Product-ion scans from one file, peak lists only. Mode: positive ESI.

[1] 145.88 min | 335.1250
mz	abundance
55.0542	23
64.9756	10
85.0655	19
90.9764	18
113.0585	22
135.0037	8
219.1724	17
227.1070	27
228.9084	9
228.9799	6
255.1144	5
274.9890	23
303.2335	18
335.1236	100

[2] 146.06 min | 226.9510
mz	abundance
59.0489	10
90.9765	100
95.0825	4
106.9972	7
137.0084	7
167.0188	24
197.0252	13

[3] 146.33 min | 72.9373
mz	abundance
41.0375	9
43.0176	37
44.0123	5
45.0330	23
55.9341	100
72.9364	88

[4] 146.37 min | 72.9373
mz	abundance
41.0389	25
42.0334	18
43.0186	13
44.0135	6
44.0503	47
45.0342	89
55.9347	24
56.0473	3
57.0544	3
70.0637	11
72.9373	100

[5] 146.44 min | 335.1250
mz	abundance
90.9750	44
257.1136	12
274.0759	15
277.1055	7
297.3596	10
335.1217	100

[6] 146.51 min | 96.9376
mz	abundance
43.0544	100
55.9453	80
65.0393	83
68.0477	59
79.0497	9

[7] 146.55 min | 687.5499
mz	abundance
255.1924	3
269.0533	3
269.2103	11
283.0544	11
294.7073	3
343.0136	4
356.0647	8
357.0742	2
414.8755	4
428.3116	21
428.3936	1
432.0945	4
441.2839	7
441.8893	1
450.0808	4
483.7800	12
484.1122	3
516.2088	10
558.9825	4
574.8245	21
587.7796	6
619.5209	4
646.9765	7
654.3718	4
687.5599	100

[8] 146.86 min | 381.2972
mz	abundance
90.9746	17
161.0939	3
167.1122	13
177.9232	31
245.1120	65
293.1676	38
293.2096	4
293.9211	3
303.3022	24
346.2174	12
364.2303	63
364.3064	3
381.2980	100

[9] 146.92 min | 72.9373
mz	abundance
41.0388	15
42.0337	28
44.0129	3
44.0500	17
45.0336	84
53.9383	6
55.9344	97
70.0645	26
72.9372	100

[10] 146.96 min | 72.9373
mz	abundance
41.0244	2
42.0337	7
43.2054	5
44.0141	14
44.0495	28
44.0934	4
45.0340	50
55.9346	44
56.0493	13
56.1219	5
66.9604	3
67.9054	3
70.0636	5
72.9372	100

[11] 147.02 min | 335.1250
mz	abundance
45.0339	11
151.0718	2
182.9017	1
219.1691	7
219.1844	2
259.0007	7
261.1369	1
267.1505	4
279.1005	6
335.1264	100

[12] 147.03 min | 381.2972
mz	abundance
75.0977	11
86.0956	8
88.9767	7
90.9751	17
111.1144	9
115.0373	11
115.0705	1
124.1192	8
196.9910	4
197.0082	2
244.9090	6
261.2162	3
263.8993	1
291.0818	4
317.2027	5
320.9751	6
349.2262	9
381.2943	100

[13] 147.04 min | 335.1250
mz	abundance
45.0334	33
46.0660	27
90.9767	41
144.0928	16
151.0902	11
209.0786	7
209.1983	4
218.9478	3
243.1681	12
244.8578	28
244.8935	2
246.8067	8
277.1727	6
317.1310	8
335.1226	100

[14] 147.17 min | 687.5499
mz	abundance
226.9538	16
269.2107	34
269.2864	1
297.2006	17
297.2491	3
306.8882	2
319.2184	14
335.1910	6
354.4243	1
402.2155	7
416.8469	3
418.2457	2
427.2984	8
430.0922	2
431.9603	6
432.0778	4
433.0833	9
535.8764	5
550.9905	4
617.9325	7
619.5218	4
627.5135	10
669.0154	23
687.5599	100

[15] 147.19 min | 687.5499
mz	abundance
64.9749	13
85.0973	4
269.2009	6
294.9987	44
319.2271	10
337.1607	6
357.0619	20
373.1851	10
431.6653	6
433.0748	20
459.8111	9
465.2708	6
498.9700	3
509.0839	11
570.7883	14
574.3364	2
619.3148	20
620.1826	10
667.1288	27
687.5555	100

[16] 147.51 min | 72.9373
mz	abundance
41.0388	19
42.0335	18
42.9992	6
43.0172	5
43.0551	27
44.0501	58
44.0934	3
45.0342	62
45.2416	3
55.9345	53
57.0565	17
72.9372	100

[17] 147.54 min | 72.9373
mz	abundance
41.0381	4
42.0334	13
43.0013	6
43.0191	13
43.0547	5
43.1224	4
43.5691	3
44.0133	22
44.0499	81
45.0333	27
45.0530	15
55.9346	58
57.0558	7
58.0219	7
72.9375	100

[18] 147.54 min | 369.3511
mz	abundance
64.9774	31
69.0687	30
70.9778	17
81.0704	28
83.0854	24
95.0859	56
97.1004	40
109.0999	56
119.0874	17
123.1170	24
125.1335	38
135.1166	69
147.1172	55
149.1303	55
151.1491	20
159.1126	20
173.1320	36
175.1479	27
179.1746	36
188.1487	39
201.1613	22
203.1749	43
217.1938	21
229.1939	58
241.1970	17
243.2102	60
258.2239	18
369.3534	100

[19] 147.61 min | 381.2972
mz	abundance
64.9763	23
73.0399	62
73.0683	3
73.0798	2
123.0412	43
123.0760	2
176.9157	3
193.1165	2
201.0223	6
209.0559	16
209.0738	10
215.2078	7
250.0630	6
258.0232	11
306.1109	20
317.7988	22
323.9570	19
346.3099	4
349.2090	16
350.2374	9
381.2995	100

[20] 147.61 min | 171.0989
mz	abundance
69.9500	11
78.0455	58
93.9753	24
97.9381	100
98.9343	4
127.9424	8
143.0558	44
143.8559	29

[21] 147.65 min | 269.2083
mz	abundance
43.0536	65
61.0393	68
64.9774	59
69.0718	39
73.0409	88
73.0727	8
175.1137	20
185.1613	6
226.2525	21
269.2069	100

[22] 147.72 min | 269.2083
mz	abundance
62.9809	14
64.9762	36
69.0706	35
79.0525	13
83.0836	68
83.1097	7
90.9764	21
93.0710	23
99.1060	34
157.0808	31
195.1154	36
225.0154	8
241.1206	8
269.2089	100

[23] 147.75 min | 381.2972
mz	abundance
64.9751	4
124.0252	24
124.0777	1
133.0227	5
134.8907	24
174.1257	3
281.0503	6
285.1733	2
323.9219	16
329.0424	2
364.3529	4
381.2947	100

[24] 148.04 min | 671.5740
mz	abundance
80.9084	1
139.1489	1
149.1281	1
233.2199	1
303.2279	14
304.2351	1
467.8413	1
525.3913	1
543.7711	1
671.5723	100

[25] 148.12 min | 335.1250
mz	abundance
107.0769	10
137.0560	24
154.9859	4
170.9930	14
186.8878	1
274.1735	6
277.1738	11
289.1279	32
289.1799	2
289.2113	4
290.8666	5
303.2289	24
335.1262	100

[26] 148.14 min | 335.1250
mz	abundance
43.0558	7
45.0343	24
45.0591	1
47.0684	15
59.0131	26
59.0345	1
82.9428	9
205.0013	5
226.9131	9
228.9144	18
236.2053	12
258.9924	14
297.8016	9
303.0913	19
305.0385	12
317.0733	16
335.1229	100

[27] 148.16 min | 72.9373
mz	abundance
41.0385	26
42.0328	6
43.0176	6
43.0541	13
44.0494	6
45.0333	21
45.0529	12
55.9347	57
70.0640	9
72.9372	100

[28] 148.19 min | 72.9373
mz	abundance
41.0380	21
44.0497	21
44.9974	5
45.0332	50
55.9346	100
56.9349	19
72.9367	100

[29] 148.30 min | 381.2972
mz	abundance
83.0859	45
89.0586	76
90.9775	22
158.9649	12
165.0594	16
229.7971	22
245.9825	23
256.1888	25
273.3111	10
307.0883	6
381.2934	100

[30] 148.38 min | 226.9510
mz	abundance
55.0540	15
90.9770	100
151.0079	4
167.0176	11
170.9099	7
180.9797	7
197.0269	14

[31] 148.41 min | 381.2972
mz	abundance
73.0405	10
92.9804	3
100.1108	10
123.0386	12
135.1144	15
135.1694	1
208.9582	5
227.1425	6
256.9845	2
280.0922	3
313.9074	7
314.2154	7
335.2871	11
348.9767	2
363.3582	1
378.7579	5
381.2978	100

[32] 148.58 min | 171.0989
mz	abundance
52.9403	25
55.0537	62
55.0813	3
69.0681	31
79.9478	47
83.0879	41
92.9668	6
93.9662	25
94.9744	23
96.9353	49
97.9364	100
98.9594	49
99.9398	16
126.8934	11

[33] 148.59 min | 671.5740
mz	abundance
64.9757	1
83.0829	1
119.0838	3
149.1273	1
161.1308	2
206.8881	1
303.2279	11
304.2262	1
369.3469	1
370.3588	1
430.1750	1
505.4149	1
668.8287	1
671.5718	100

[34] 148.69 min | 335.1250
mz	abundance
74.0601	26
74.0847	1
85.0617	1
123.1154	14
124.1126	10
151.0538	4
184.7781	5
186.9164	14
214.9197	12
226.8918	2
226.9751	11
228.9866	3
229.1221	11
247.1416	8
247.2043	6
256.8690	19
256.9346	1
257.1851	4
273.7873	15
303.2273	20
303.2875	1
335.1234	100

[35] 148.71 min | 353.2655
mz	abundance
72.0776	43
73.0380	23
80.9471	61
99.0775	31
195.1056	3
241.1004	15
293.1999	46
293.2758	2
321.2003	55
353.2636	100

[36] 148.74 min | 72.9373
mz	abundance
41.0384	19
42.0328	6
43.0170	2
43.1953	1
44.0148	4
44.0500	24
44.5889	2
45.0340	32
45.0545	2
55.9342	42
70.3782	1
72.9367	100

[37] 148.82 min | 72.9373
mz	abundance
41.0389	15
43.0169	4
43.0536	15
44.0132	16
44.0503	33
45.0333	38
45.0590	1
46.1606	2
55.9347	45
72.9367	100

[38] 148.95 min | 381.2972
mz	abundance
64.9792	6
86.0072	7
90.9759	2
119.0834	8
147.0766	8
164.0782	3
177.1109	6
207.1728	12
212.1403	5
223.0892	9
223.1205	1
223.1403	1
224.9623	1
257.2229	3
265.1611	12
265.2416	1
272.8817	5
287.8516	2
304.1188	2
313.1268	4
323.2271	1
349.1932	3
350.2339	1
381.2956	100

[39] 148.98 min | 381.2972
mz	abundance
73.0389	10
74.0953	7
87.9814	19
90.9752	31
121.0601	11
148.9935	3
214.8971	2
224.8795	16
241.1427	4
254.9835	15
255.0307	1
279.1875	21
295.1965	8
307.1150	2
332.1535	6
349.1510	6
349.2263	6
378.1896	2
381.3003	100

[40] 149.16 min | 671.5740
mz	abundance
119.0876	1
120.0851	1
154.0909	2
203.1273	2
303.2278	13
331.9179	1
429.0971	1
472.8955	1
473.3434	1
509.4586	1
637.9218	2
667.1896	1
671.5724	100

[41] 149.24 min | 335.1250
mz	abundance
57.0709	27
58.0630	3
69.0421	5
90.9737	14
149.0540	5
245.1135	9
278.0952	5
335.1222	100

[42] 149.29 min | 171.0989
mz	abundance
53.9480	100
78.9476	20
89.0714	33
93.9727	91
95.9728	22
97.9357	56
98.0339	4
98.9344	10
98.9620	12
138.9168	67
138.9595	4
153.0678	48

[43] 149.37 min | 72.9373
mz	abundance
41.0388	14
44.0494	30
45.0149	22
45.0335	61
55.9340	50
72.9368	100

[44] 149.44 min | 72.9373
mz	abundance
41.0387	23
42.0338	20
43.0176	29
44.0134	18
44.0503	100
44.0744	3
45.0334	52
55.9343	30
57.0578	4
58.0660	6
70.0652	16
72.9368	84

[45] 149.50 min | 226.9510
mz	abundance
51.9401	7
55.0550	6
69.0706	8
90.9762	100
137.0096	3
139.8609	6
141.9144	3
153.0534	4
167.0163	23
206.8302	11

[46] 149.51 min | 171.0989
mz	abundance
57.0371	8
57.9336	24
85.9436	13
93.9730	80
94.9740	8
96.9321	43
97.9373	100
111.0781	36
137.9864	31

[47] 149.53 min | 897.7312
mz	abundance
158.9688	2
226.9514	1
253.0635	2
273.1751	1
280.8928	3
321.2293	2
341.0494	5
442.8641	1
490.8688	2
721.4420	1
762.7982	2
820.6879	2
865.4383	1
895.8676	1
897.7279	100

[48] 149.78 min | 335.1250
mz	abundance
90.9750	14
107.0857	5
131.0429	7
146.1072	12
247.7750	5
261.7661	13
261.8303	1
303.0273	3
303.2235	12
335.1222	100

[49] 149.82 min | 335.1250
mz	abundance
46.0647	12
83.0829	13
90.9763	19
157.0849	7
169.1241	23
169.1729	2
174.2119	3
182.9109	2
193.0423	6
240.8666	5
258.9901	9
273.7869	5
289.1395	1
303.2269	16
303.2814	1
321.0639	13
335.1211	100

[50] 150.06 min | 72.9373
mz	abundance
41.0383	52
44.0128	21
44.0500	15
45.0341	100
45.0569	4
55.9346	99
55.9731	6
57.0555	12
72.9360	28

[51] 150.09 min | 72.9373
mz	abundance
41.0253	15
41.0379	4
42.0341	13
43.0178	41
44.0131	9
44.0495	38
44.9971	7
45.0341	61
45.0488	14
55.9345	100
56.0489	15
72.9372	45

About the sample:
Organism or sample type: Homo sapiens
Mass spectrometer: 6545 Q-TOF LC/MS
Study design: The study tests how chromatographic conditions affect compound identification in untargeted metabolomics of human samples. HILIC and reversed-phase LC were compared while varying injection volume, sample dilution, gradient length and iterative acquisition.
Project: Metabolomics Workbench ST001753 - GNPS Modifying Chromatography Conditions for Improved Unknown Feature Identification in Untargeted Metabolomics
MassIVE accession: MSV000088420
